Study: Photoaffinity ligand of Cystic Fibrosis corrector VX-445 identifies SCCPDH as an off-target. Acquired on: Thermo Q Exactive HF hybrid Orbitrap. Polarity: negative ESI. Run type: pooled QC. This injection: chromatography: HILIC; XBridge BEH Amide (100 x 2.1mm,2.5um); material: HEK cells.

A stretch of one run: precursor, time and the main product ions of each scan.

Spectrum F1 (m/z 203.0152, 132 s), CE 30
M/Z, RA
101.1052, 2
116.9951, 6
129.0202, 46
130.0165, 31
141.0357, 13
144.8210, 2
154.9924, 4
157.0153, 100
158.0115, 69
182.9872, 8

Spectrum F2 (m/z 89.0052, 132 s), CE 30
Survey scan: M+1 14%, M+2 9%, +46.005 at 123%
M/Z, RA
89.0246, 100

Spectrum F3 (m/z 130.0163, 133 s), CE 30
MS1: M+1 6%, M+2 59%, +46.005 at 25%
M/Z, RA
50.7559, 90
88.0398, 100
109.8388, 85

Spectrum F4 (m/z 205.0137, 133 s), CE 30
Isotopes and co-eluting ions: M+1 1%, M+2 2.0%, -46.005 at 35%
M/Z, RA
131.0129, 46
149.0236, 2
159.0079, 100
205.0127, 2

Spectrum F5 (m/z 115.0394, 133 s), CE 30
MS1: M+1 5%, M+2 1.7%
M/Z, RA
76.0011, 58
82.8708, 54
115.0396, 100

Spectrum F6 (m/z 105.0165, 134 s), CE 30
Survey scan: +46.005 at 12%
M/Z, RA
69.6472, 100
92.0416, 87

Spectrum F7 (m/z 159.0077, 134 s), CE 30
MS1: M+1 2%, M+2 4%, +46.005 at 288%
M/Z, RA
68.9956, 3
87.0065, 5
92.9954, 4
105.0166, 3
131.0127, 100
149.0229, 2
159.0076, 9

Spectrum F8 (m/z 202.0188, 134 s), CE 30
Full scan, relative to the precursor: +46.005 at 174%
M/Z, RA
54.0113, 18
86.0102, 17
128.0244, 45
129.0207, 30
140.0156, 45
140.0394, 45
141.0360, 51
156.0183, 100
157.0154, 56
174.0237, 30
182.8905, 21

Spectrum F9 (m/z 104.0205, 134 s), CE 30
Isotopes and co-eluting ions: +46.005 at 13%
M/Z, RA
56.2261, 85
64.7384, 97
74.4477, 100
75.7539, 98

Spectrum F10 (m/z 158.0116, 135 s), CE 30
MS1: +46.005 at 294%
M/Z, RA
86.0103, 5
87.0064, 2
104.0206, 2
105.0163, 3
130.0164, 100
131.0129, 35
148.0276, 4
158.0114, 12

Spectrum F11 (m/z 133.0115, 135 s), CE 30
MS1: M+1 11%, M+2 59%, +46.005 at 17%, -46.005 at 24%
M/Z, RA
80.9652, 100
94.0146, 7
133.0088, 10

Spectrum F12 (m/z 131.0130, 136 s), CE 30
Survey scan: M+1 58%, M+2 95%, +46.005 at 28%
M/Z, RA
71.8559, 85
131.0130, 100
